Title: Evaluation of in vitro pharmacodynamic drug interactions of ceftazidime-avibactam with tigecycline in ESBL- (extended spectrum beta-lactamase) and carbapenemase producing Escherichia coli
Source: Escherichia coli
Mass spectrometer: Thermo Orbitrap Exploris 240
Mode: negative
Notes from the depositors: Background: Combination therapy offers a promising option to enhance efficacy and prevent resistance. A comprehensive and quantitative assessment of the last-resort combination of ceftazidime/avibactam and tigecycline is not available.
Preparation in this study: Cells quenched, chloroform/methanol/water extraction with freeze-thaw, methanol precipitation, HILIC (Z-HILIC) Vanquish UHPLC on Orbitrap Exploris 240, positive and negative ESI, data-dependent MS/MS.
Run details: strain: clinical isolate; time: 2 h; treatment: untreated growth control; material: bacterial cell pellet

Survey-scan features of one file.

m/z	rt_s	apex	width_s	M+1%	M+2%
168.9144	449	1.5e5	21	-	-
221.1548	449	8.2e4	14	-	-
172.9581	449	7.8e5	15	-	-
319.0080	449	1.7e5	11	-	-
268.9016	449	1.3e5	15	-	-
284.0040	449	1.1e5	11	-	-
173.9577	449	1.0e5	14	-	-
60.0173	450	1.9e6	3	-	-
198.9545	450	1.5e6	14	-	-
330.9192	450	1.2e6	16	27	42
258.9212	450	7.7e5	16	-	-
176.8263	450	7.1e5	13	-	-
300.9682	450	3.3e5	20	-	-
329.9229	450	3.0e5	17	-	-
254.9388	450	2.3e5	16	-	-
154.9476	450	2.3e5	15	-	-
166.9840	450	1.6e5	16	-	-
277.9779	450	1.6e5	11	15	24
174.9644	450	1.5e5	13	-	-
251.9454	450	1.5e5	13	-	-
241.0015	450	1.5e5	13	-	-
250.9454	450	1.2e5	16	-	-
318.9520	450	1.1e5	6	-	-
236.1056	450	1.1e5	15	-	-
236.9282	450	9.0e4	15	-	-
200.9514	450	8.7e4	14	-	-
256.9613	450	7.3e4	14	-	-
315.9053	450	7.1e4	16	-	-
293.1761	451	1.2e6	16	19	-
312.9086	451	8.7e5	19	24	3
276.9781	451	8.7e5	16	-	-
250.9818	451	8.6e5	14	-	-
276.9318	451	5.7e5	16	-	-
232.9249	451	5.5e5	16	-	-
278.9751	451	4.1e5	18	-	-
215.0330	451	3.6e5	14	-	-
234.9313	451	2.3e5	16	-	-
257.9249	451	1.9e5	14	-	-
275.9354	451	1.5e5	16	-	-
364.8898	451	1.1e5	18	-	-
328.9593	451	1.1e5	13	-	-
96.9698	451	9.7e4	18	-	-
251.9813	451	9.5e4	14	-	-
216.9651	451	9.3e4	15	-	-
175.0014	451	9.0e4	15	-	-
211.9316	451	8.8e4	13	-	-
233.9244	451	8.8e4	17	-	-
356.9159	451	8.7e4	13	-	-
308.9377	451	8.1e4	6	-	-
130.9575	451	7.8e4	24	-	-
292.8916	451	7.5e4	4	-	-
314.9580	451	1.1e6	7	-	-
222.0636	451	8.4e5	6	-	-
316.9550	451	6.9e5	6	-	-
280.0097	451	6.6e5	11	11	79
185.0837	451	5.8e5	6	-	-
197.9582	451	4.1e5	14	-	-
313.9602	451	3.6e5	7	-	-
252.9788	451	3.3e5	14	-	-
220.9712	451	3.1e5	18	-	-
260.0195	451	2.9e5	7	-	-
173.0044	451	2.8e5	11	-	-
224.0607	451	2.7e5	7	-	-
315.9566	451	2.6e5	8	-	-
275.9818	451	2.5e5	14	-	-
321.9509	451	2.4e5	4	-	-
241.0307	451	2.4e5	7	-	-
311.9122	451	2.3e5	18	-	-
244.0455	451	2.3e5	6	-	-
323.9486	451	1.5e5	5	-	-
222.9682	451	1.4e5	19	-	-
328.1688	451	1.2e5	9	-	-
280.9380	451	1.0e5	15	-	-
277.9315	451	1.0e5	17	-	-
246.0426	451	9.7e4	6	-	-
287.9117	451	9.6e4	20	-	-
299.9719	451	8.9e4	21	-	-
360.9355	451	8.7e4	19	-	-
166.0545	451	8.5e4	9	-	-
308.0713	451	7.7e4	6	-	-
243.0277	451	7.0e4	15	-	-
203.1040	451	6.9e4	4	-	-
282.0303	451	6.8e4	5	-	-
180.0669	452	9.8e5	6	9	-
252.9418	452	5.5e5	16	-	-
169.0604	452	1.8e5	6	-	-
196.9945	452	1.8e5	15	-	-
300.0410	452	1.7e5	4	-	-
319.9542	452	1.7e5	6	-	-
199.9541	452	1.6e5	14	20	-
431.1274	452	1.4e5	6	-	-
217.0300	452	1.2e5	16	-	-
317.9530	452	1.2e5	8	-	-
368.0384	452	8.5e4	6	-	-
264.0642	452	8.4e4	6	-	-
378.0188	452	8.3e4	7	-	-
306.0768	452	8.3e4	12	-	-
247.0937	452	6.9e4	4	-	-
222.9909	453	1.4e5	16	-	-
70.9462	453	1.4e5	13	-	-
262.0167	453	1.1e5	6	-	-
260.9180	453	7.7e4	17	-	-
273.0843	453	7.2e4	13	-	-
133.0523	453	8.7e5	4	-	-
231.0721	453	1.4e5	8	-	-
186.0926	453	9.7e4	7	-	-
229.0832	454	5.3e5	6	9	-
276.0570	454	9.0e4	7	-	-
89.0245	454	7.4e5	19	-	-
145.0508	454	1.1e5	13	-	-
154.0608	454	1.1e5	6	-	-
333.9161	454	8.4e4	19	-	-
92.9281	455	1.6e6	12	-	-
117.0195	455	1.1e6	5	4	-
133.0523	455	3.6e5	3	-	-
199.0458	455	2.7e5	11	-	-
253.9419	455	9.5e4	14	-	-
112.9994	455	8.5e4	14	-	-
185.0570	455	8.2e4	6	-	-
142.9731	455	6.8e4	16	-	-
204.0879	456	4.3e5	7	9	-
259.9208	456	1.3e5	17	-	-
131.0352	456	1.1e5	9	-	-
380.9059	456	1.1e5	14	-	-
292.9461	456	9.5e4	14	-	-
140.9761	456	7.8e4	19	-	-
117.0195	457	9.1e5	4	5	-
89.0245	457	9.0e5	4	-	-
94.9252	457	8.6e5	13	-	-
169.8317	458	1.4e5	28	-	-
134.8948	458	1.0e6	2	-	-
170.0921	458	6.6e5	45	-	-
217.0199	458	1.2e5	14	-	-
212.9287	458	7.3e4	4	-	-
210.9318	459	1.2e6	24	-	-
166.8352	459	9.9e5	8	-	-
286.9122	459	5.9e5	25	-	-
83.0252	459	4.5e5	22	-	-
224.0405	459	3.3e5	4	-	-
209.9344	459	2.9e5	23	17	32
288.9092	459	2.6e5	20	-	-
152.9368	459	2.5e5	30	15	81
172.8425	459	1.2e5	13	-	-
302.0178	459	9.7e4	6	-	-
223.0442	459	9.5e4	3	-	-
61.0182	460	1.7e6	2	-	-
193.8158	460	1.2e5	11	-	-
141.0171	461	1.0e6	8	4	-
156.0435	461	9.0e5	5	7	35
159.9057	461	8.9e5	4	11	12
219.8456	461	1.9e5	8	-	-
192.9588	461	1.6e5	15	-	-
235.9738	461	1.5e5	9	-	-
240.9698	461	1.2e5	9	-	-
146.0461	461	1.1e5	4	-	-
123.9023	461	1.1e5	12	-	-
127.0015	461	7.1e4	6	-	-
164.8363	461	1.4e6	25	-	-
201.0257	461	1.0e6	11	7	-
176.8263	461	9.0e5	11	-	-
173.8314	461	6.8e5	16	14	-
186.9249	461	3.3e5	7	-	-
158.8470	461	3.3e5	14	-	-
194.9060	461	3.1e5	9	-	-
265.0751	461	2.2e5	11	-	-
176.9812	461	2.0e5	19	-	-
189.8616	461	1.3e5	8	-	-
206.9747	461	1.3e5	7	-	-
202.0265	461	1.2e5	11	-	-
234.9760	461	1.2e5	10	-	-
180.0879	461	8.9e4	6	-	-
263.8895	461	8.8e4	6	-	-
213.8800	461	7.1e4	9	-	-
257.8194	462	1.2e6	8	-	-
255.8223	462	1.2e6	8	-	-
134.8948	462	1.2e6	11	-	-
166.8357	462	9.0e5	8	-	-
259.8163	462	4.0e5	8	-	-
156.9911	462	3.0e5	9	-	-
179.9558	462	1.7e5	9	-	-
221.8426	462	1.5e5	8	-	-
261.8926	462	9.5e4	7	-	-
256.8222	462	7.9e4	8	-	-
299.8664	462	7.1e4	6	-	-
297.8692	462	7.1e4	6	-	-
132.9004	462	7.0e4	13	-	-
61.0182	463	1.8e6	3	-	-
159.9057	463	9.8e5	6	-	-
217.0032	463	5.3e5	11	7	-
253.8270	463	8.6e4	8	-	-
258.8191	464	8.1e4	7	-	-
170.8297	464	1.3e5	4	-	-
174.8397	464	1.2e5	12	-	-
130.8894	466	2.1e6	7	-	-
60.0174	466	2.1e6	3	-	-
92.9281	466	9.1e5	3	-	-
166.8362	466	7.1e5	8	-	-
117.0195	468	1.1e6	3	-	-
276.9318	468	3.3e5	15	-	-
61.0182	469	9.5e5	3	-	-
